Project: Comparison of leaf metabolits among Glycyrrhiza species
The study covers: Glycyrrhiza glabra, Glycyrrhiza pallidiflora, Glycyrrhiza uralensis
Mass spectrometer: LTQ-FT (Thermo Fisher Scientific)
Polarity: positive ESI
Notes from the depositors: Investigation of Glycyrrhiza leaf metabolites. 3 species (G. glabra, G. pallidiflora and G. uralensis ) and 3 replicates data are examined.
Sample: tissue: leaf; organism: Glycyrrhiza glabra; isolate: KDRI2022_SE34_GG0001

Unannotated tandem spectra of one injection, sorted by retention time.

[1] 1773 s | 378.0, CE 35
ions <- data.frame(mz = c(310.0),
  h = c(100))

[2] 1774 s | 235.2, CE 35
ions <- data.frame(mz = c(86.1),
  h = c(100))

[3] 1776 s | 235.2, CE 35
ions <- data.frame(mz = c(86.1),
  h = c(100))

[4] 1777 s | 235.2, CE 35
ions <- data.frame(mz = c(86.1),
  h = c(100))

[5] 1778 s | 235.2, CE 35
ions <- data.frame(mz = c(86.1),
  h = c(100))

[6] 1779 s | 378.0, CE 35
ions <- data.frame(mz = c(309.9),
  h = c(100))

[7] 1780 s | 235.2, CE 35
ions <- data.frame(mz = c(86.1),
  h = c(100))

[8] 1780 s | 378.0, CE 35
ions <- data.frame(mz = c(310.0),
  h = c(100))

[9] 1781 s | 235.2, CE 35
ions <- data.frame(mz = c(86.1),
  h = c(100))

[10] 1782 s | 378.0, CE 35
ions <- data.frame(mz = c(310.0),
  h = c(100))

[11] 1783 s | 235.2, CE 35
ions <- data.frame(mz = c(86.1),
  h = c(100))

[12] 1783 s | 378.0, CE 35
ions <- data.frame(mz = c(310.0),
  h = c(100))

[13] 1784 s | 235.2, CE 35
ions <- data.frame(mz = c(86.1),
  h = c(100))

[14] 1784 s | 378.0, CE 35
ions <- data.frame(mz = c(310.0),
  h = c(100))

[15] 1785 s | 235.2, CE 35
ions <- data.frame(mz = c(86.1),
  h = c(100))

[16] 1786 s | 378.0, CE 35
ions <- data.frame(mz = c(310.0),
  h = c(100))

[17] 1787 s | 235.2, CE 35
ions <- data.frame(mz = c(86.1),
  h = c(100))

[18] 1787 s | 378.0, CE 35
ions <- data.frame(mz = c(310.0),
  h = c(100))

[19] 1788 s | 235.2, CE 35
ions <- data.frame(mz = c(86.1),
  h = c(100))

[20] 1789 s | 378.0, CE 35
ions <- data.frame(mz = c(310.0),
  h = c(100))

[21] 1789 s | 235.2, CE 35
ions <- data.frame(mz = c(86.1),
  h = c(100))

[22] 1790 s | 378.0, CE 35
ions <- data.frame(mz = c(310.0),
  h = c(100))

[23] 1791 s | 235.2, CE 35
ions <- data.frame(mz = c(86.1),
  h = c(100))

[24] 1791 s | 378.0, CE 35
ions <- data.frame(mz = c(310.0),
  h = c(100))

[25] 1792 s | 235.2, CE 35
ions <- data.frame(mz = c(86.1),
  h = c(100))

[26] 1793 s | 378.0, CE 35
ions <- data.frame(mz = c(310.0),
  h = c(100))

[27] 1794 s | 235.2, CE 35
ions <- data.frame(mz = c(86.1),
  h = c(100))

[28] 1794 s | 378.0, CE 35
ions <- data.frame(mz = c(310.0),
  h = c(100))

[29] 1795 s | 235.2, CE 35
ions <- data.frame(mz = c(86.1),
  h = c(100))

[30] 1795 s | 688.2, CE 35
ions <- data.frame(mz = c(285.1, 509.0, 473.0, 303.1, 455.1, 327.1, 351.1, 491.0, 369.2, 437.1, 508.4, 261.1),
  h = c(100, 80, 69, 50, 41, 40, 39, 29, 25, 21, 11, 4))

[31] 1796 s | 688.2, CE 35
ions <- data.frame(mz = c(285.1, 509.1, 473.1, 303.2, 455.1, 351.2, 327.1, 491.0, 437.0, 369.2, 508.4, 525.8, 261.2),
  h = c(100, 72, 69, 51, 41, 40, 39, 24, 23, 23, 9, 5, 5))

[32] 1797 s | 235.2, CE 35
ions <- data.frame(mz = c(86.1),
  h = c(100))

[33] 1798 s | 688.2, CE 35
ions <- data.frame(mz = c(285.1, 508.9, 473.0, 303.1, 327.1, 351.2, 455.2, 491.0, 369.1, 437.1, 454.6, 261.1, 333.2),
  h = c(100, 83, 65, 49, 44, 36, 32, 28, 26, 21, 7, 5, 5))

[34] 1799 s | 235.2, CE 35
ions <- data.frame(mz = c(86.1),
  h = c(100))

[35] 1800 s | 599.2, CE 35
ions <- data.frame(mz = c(563.1, 581.0, 461.2, 437.3, 545.0, 527.1, 479.1, 436.1, 485.1, 515.0),
  h = c(100, 78, 22, 14, 13, 12, 11, 8, 8, 7))

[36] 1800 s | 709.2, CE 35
ions <- data.frame(mz = c(427.1, 691.1, 673.1, 655.1, 619.1, 625.2, 409.1, 571.3, 643.1, 637.2, 445.2, 665.1, 601.1, 589.2, 391.2, 355.2, 503.2, 337.3, 325.1, 379.2),
  h = c(100, 99, 78, 76, 23, 21, 21, 19, 17, 14, 13, 10, 10, 7, 7, 6, 5, 5, 5, 4))

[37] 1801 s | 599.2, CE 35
ions <- data.frame(mz = c(563.1, 581.0, 461.1, 527.1, 545.2, 479.1, 485.2, 515.1),
  h = c(100, 81, 21, 14, 13, 7, 7, 6))

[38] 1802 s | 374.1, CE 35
ions <- data.frame(mz = c(338.9, 320.9, 127.1, 217.0, 230.9, 249.1, 303.2, 248.3, 234.9, 195.1, 199.1, 266.1, 171.2, 189.1, 320.2),
  h = c(100, 49, 27, 20, 20, 13, 10, 10, 10, 9, 9, 8, 6, 6, 5))

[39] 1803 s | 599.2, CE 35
ions <- data.frame(mz = c(563.1, 581.0, 461.1, 527.2, 545.1, 478.9, 485.1, 515.0),
  h = c(100, 73, 23, 14, 10, 9, 6, 4))

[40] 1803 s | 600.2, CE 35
ions <- data.frame(mz = c(564.1, 582.1, 462.1, 528.0, 563.5, 546.1, 581.2, 480.0, 486.1, 461.0),
  h = c(100, 94, 19, 16, 16, 14, 10, 9, 9, 6))

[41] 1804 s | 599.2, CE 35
ions <- data.frame(mz = c(563.1, 581.0, 461.1, 527.1, 545.1, 479.0, 485.2, 515.0),
  h = c(100, 72, 22, 12, 12, 9, 7, 5))

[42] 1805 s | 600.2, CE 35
ions <- data.frame(mz = c(564.1, 582.1, 563.3, 581.2, 462.2, 546.2, 528.2, 480.1, 486.2, 461.2, 516.2),
  h = c(100, 81, 25, 21, 18, 16, 12, 10, 9, 8, 7))

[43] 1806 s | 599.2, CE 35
ions <- data.frame(mz = c(563.1, 581.0, 461.1, 527.1, 545.1, 479.0, 485.1, 515.0),
  h = c(100, 77, 23, 14, 13, 8, 7, 5))

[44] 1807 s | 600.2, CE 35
ions <- data.frame(mz = c(564.1, 582.1, 581.1, 563.1, 462.2, 528.2, 461.1, 546.2, 480.0, 486.2, 479.0, 527.2, 545.3, 516.1),
  h = c(100, 69, 33, 27, 19, 10, 10, 10, 7, 6, 5, 5, 4, 4))

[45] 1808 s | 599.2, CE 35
ions <- data.frame(mz = c(563.1, 581.0, 461.2, 527.1, 545.1, 479.1, 485.1, 515.1),
  h = c(100, 72, 22, 13, 12, 9, 7, 5))

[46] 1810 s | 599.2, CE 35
ions <- data.frame(mz = c(563.2, 581.0, 461.1, 527.1, 545.1, 479.1, 485.1, 515.1),
  h = c(100, 86, 24, 14, 14, 9, 9, 5))

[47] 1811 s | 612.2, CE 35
ions <- data.frame(mz = c(303.1, 304.1, 466.1, 465.1, 450.2, 449.2, 399.4, 448.2, 398.3),
  h = c(100, 79, 29, 27, 13, 8, 7, 6, 5))

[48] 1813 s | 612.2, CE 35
ions <- data.frame(mz = c(303.1, 304.2, 466.1, 465.1, 449.3, 450.2, 399.3, 448.2),
  h = c(100, 78, 31, 28, 6, 6, 5, 4))

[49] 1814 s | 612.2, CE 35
ions <- data.frame(mz = c(303.1, 304.1, 465.0, 466.1, 450.2),
  h = c(100, 61, 22, 19, 5))

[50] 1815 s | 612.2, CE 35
ions <- data.frame(mz = c(303.1, 304.1, 465.1, 466.1),
  h = c(100, 63, 22, 19))

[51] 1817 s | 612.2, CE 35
ions <- data.frame(mz = c(303.1, 304.2, 465.0, 466.1),
  h = c(100, 57, 21, 16))

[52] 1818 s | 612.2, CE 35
ions <- data.frame(mz = c(303.1, 304.1, 465.0, 466.1),
  h = c(100, 59, 21, 18))

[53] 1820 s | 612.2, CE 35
ions <- data.frame(mz = c(303.1, 304.1, 466.1, 465.0, 450.0),
  h = c(100, 69, 19, 19, 4))

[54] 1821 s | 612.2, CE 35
ions <- data.frame(mz = c(303.1, 304.1, 465.0, 466.0),
  h = c(100, 53, 21, 16))

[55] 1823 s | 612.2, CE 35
ions <- data.frame(mz = c(303.1, 304.1, 466.1, 465.1, 450.2, 449.2),
  h = c(100, 64, 20, 19, 5, 5))

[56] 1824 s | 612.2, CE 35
ions <- data.frame(mz = c(303.1, 304.2, 465.0, 466.0, 449.2, 450.2),
  h = c(100, 57, 24, 19, 5, 5))

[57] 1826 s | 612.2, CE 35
ions <- data.frame(mz = c(303.1, 304.2, 465.0, 466.0, 449.1, 450.2, 399.3),
  h = c(100, 53, 20, 17, 5, 4, 4))

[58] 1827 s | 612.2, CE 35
ions <- data.frame(mz = c(303.1, 304.1, 465.0, 466.1, 450.2, 449.2, 399.2),
  h = c(100, 49, 21, 16, 8, 7, 5))

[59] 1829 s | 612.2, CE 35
ions <- data.frame(mz = c(303.1, 304.1, 465.0, 466.0, 450.2, 399.3, 449.2),
  h = c(100, 47, 20, 15, 9, 6, 6))

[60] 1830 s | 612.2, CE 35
ions <- data.frame(mz = c(303.1, 304.1, 450.2, 466.1, 465.1, 399.2, 449.2, 398.2, 579.2, 397.2, 448.2),
  h = c(100, 76, 26, 20, 19, 18, 16, 12, 9, 8, 7))

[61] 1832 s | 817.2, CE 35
ions <- data.frame(mz = c(655.1, 619.1, 637.0, 799.0, 431.1, 601.1, 449.1, 497.2, 517.2, 439.9, 571.2, 781.1, 583.2, 547.2, 565.0, 505.2, 442.0),
  h = c(100, 80, 78, 18, 14, 14, 12, 11, 10, 9, 8, 7, 6, 6, 5, 4, 4))

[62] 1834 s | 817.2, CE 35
ions <- data.frame(mz = c(655.0, 619.1, 637.0, 601.1, 799.1, 440.0, 431.1, 449.1, 442.1, 780.9, 571.2, 497.2, 547.0, 517.2, 743.4, 565.0, 583.1),
  h = c(100, 86, 81, 13, 13, 13, 12, 11, 10, 9, 9, 9, 7, 6, 6, 5, 5))

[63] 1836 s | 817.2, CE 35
ions <- data.frame(mz = c(655.0, 619.1, 637.0, 440.0, 799.0, 431.0, 442.0, 601.1, 449.1, 517.1, 497.2, 781.2, 686.8, 571.1, 438.1, 743.4, 547.0, 346.0, 413.2),
  h = c(100, 65, 63, 23, 17, 14, 13, 11, 11, 8, 8, 6, 6, 6, 6, 5, 5, 4, 4))
